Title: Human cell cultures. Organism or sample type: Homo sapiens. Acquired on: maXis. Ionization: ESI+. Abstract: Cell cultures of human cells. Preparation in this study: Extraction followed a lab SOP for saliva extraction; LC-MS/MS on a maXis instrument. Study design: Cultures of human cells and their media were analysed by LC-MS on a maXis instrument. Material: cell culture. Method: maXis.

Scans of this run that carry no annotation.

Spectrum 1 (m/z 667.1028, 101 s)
**SMALL, 0-15%** 540.014,477.969,529.921,251.141,622.980,558.027,601.880,311.952
**MEDIUM, 15-50%** 623.046
**LARGE, 50-100%** 622.031

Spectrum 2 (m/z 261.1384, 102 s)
**LARGE, 50-100%** 161.048,146.973,243.971,183.105,225.115,239.002

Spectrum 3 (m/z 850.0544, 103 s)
**SMALL, 0-15%** 225.116,277.925,320.910,445.045,694.203
**MEDIUM, 15-50%** 850.050,810.015,344.996,583.975
**LARGE, 50-100%** 807.997

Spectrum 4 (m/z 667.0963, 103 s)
**SMALL, 0-15%** 373.965,203.009,351.969,623.219,540.001,271.930,558.032,277.067
**MEDIUM, 15-50%** 623.016
**LARGE, 50-100%** 622.023

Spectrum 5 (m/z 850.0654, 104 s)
**SMALL, 0-15%** 491.042,525.991,696.975,808.996,675.930
**MEDIUM, 15-50%** 675.986,563.979,279.120,226.124
**LARGE, 50-100%** 808.009

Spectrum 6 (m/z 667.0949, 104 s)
**SMALL, 0-15%** 477.995,391.994,581.086,554.127,275.073,540.002,354.937
**MEDIUM, 15-50%** 439.017,228.927
**LARGE, 50-100%** 622.033

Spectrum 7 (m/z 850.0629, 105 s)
**SMALL, 0-15%** 622.036,319.940,343.988,484.051,487.512,765.952
**MEDIUM, 15-50%** 850.062,809.002,808.974
**LARGE, 50-100%** 807.998

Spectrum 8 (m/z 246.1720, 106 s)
**MEDIUM, 15-50%** 187.103
**LARGE, 50-100%** 157.016,85.033,193.086,211.125,177.044,118.952

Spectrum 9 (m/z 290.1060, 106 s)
**SMALL, 0-15%** 244.061,177.987
**MEDIUM, 15-50%** 126.051,280.923
**LARGE, 50-100%** 290.103

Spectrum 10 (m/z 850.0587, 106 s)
**SMALL, 0-15%** 563.976,606.753,644.006,809.039,173.990,299.926
**MEDIUM, 15-50%** 809.988,808.987,675.979
**LARGE, 50-100%** 808.008

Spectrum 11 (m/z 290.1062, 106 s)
**SMALL, 0-15%** 139.146,155.956,245.125
**MEDIUM, 15-50%** 136.035,211.097,246.129,207.998,173.011,185.023
**LARGE, 50-100%** 290.105

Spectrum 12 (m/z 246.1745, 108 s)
**MEDIUM, 15-50%** 187.097,211.138,85.029,113.037,114.962,113.069,193.124,241.062,145.116
**LARGE, 50-100%** 246.176

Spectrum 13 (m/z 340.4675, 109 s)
**MEDIUM, 15-50%** 168.078,186.093,263.154,251.096,132.017,187.095,190.047,298.150,269.044
**LARGE, 50-100%** 160.047

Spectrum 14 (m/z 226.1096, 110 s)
**SMALL, 0-15%** 204.959,138.054,180.105,216.007,209.099
**LARGE, 50-100%** 226.108

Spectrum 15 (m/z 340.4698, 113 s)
**MEDIUM, 15-50%** 263.148,230.045,186.085,221.122,86.062,132.013,158.082,204.101
**LARGE, 50-100%** 160.043,176.093

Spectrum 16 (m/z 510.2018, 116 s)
**MEDIUM, 15-50%** 431.180,264.151,186.088,438.225,245.135,422.651
**LARGE, 50-100%** 510.198,263.145,176.091,246.116

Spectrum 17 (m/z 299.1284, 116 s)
**MEDIUM, 15-50%** 263.153,176.092,221.119,246.117,265.140,283.263,160.041,255.080,251.051
**LARGE, 50-100%** 299.129

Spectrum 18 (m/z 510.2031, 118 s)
**MEDIUM, 15-50%** 246.116,472.200,204.104,421.185,471.703
**LARGE, 50-100%** 263.147,176.090,430.678,438.201,488.688

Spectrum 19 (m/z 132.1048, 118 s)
**SMALL, 0-15%** 113.963
**MEDIUM, 15-50%** 86.098,109.517
**LARGE, 50-100%** 132.103

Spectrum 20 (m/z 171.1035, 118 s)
**SMALL, 0-15%** 93.067
**MEDIUM, 15-50%** 148.975,153.107
**LARGE, 50-100%** 171.101

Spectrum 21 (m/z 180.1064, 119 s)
**SMALL, 0-15%** 91.056,130.946,156.971,164.074,163.945,163.081,138.066,123.041
**LARGE, 50-100%** 180.104

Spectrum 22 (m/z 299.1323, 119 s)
**SMALL, 0-15%** 132.073,245.131,221.123,228.098,229.094,210.019
**MEDIUM, 15-50%** 263.143,204.094
**LARGE, 50-100%** 160.043,299.129

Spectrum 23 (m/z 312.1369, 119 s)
**MEDIUM, 15-50%** 160.041,204.098,98.063,221.124,264.148,114.038,140.070,184.011,158.081
**LARGE, 50-100%** 263.148

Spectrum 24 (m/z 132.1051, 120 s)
**SMALL, 0-15%** 101.008,86.058,96.941,116.073
**MEDIUM, 15-50%** 113.963
**LARGE, 50-100%** 132.102,86.099

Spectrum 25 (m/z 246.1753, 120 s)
**SMALL, 0-15%** 187.096,229.147,182.119,99.040
**LARGE, 50-100%** 246.172

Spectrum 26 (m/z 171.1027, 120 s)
**MEDIUM, 15-50%** 112.955,153.048,111.080,148.049,128.948
**LARGE, 50-100%** 148.978

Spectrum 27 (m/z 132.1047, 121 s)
**SMALL, 0-15%** 113.967,112.024,105.036
**LARGE, 50-100%** 132.103,86.098

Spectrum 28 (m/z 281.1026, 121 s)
**SMALL, 0-15%** 235.080,241.982
**MEDIUM, 15-50%** 169.047,264.073,262.029,180.109,234.863,257.127,278.973
**LARGE, 50-100%** 146.026

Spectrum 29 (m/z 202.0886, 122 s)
**SMALL, 0-15%** 85.030,176.966,109.100,183.106,113.039,185.059,164.989,186.068,186.053
**LARGE, 50-100%** 202.086

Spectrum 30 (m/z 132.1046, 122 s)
**SMALL, 0-15%** 100.108,87.094,123.087
**MEDIUM, 15-50%** 86.096
**LARGE, 50-100%** 132.104
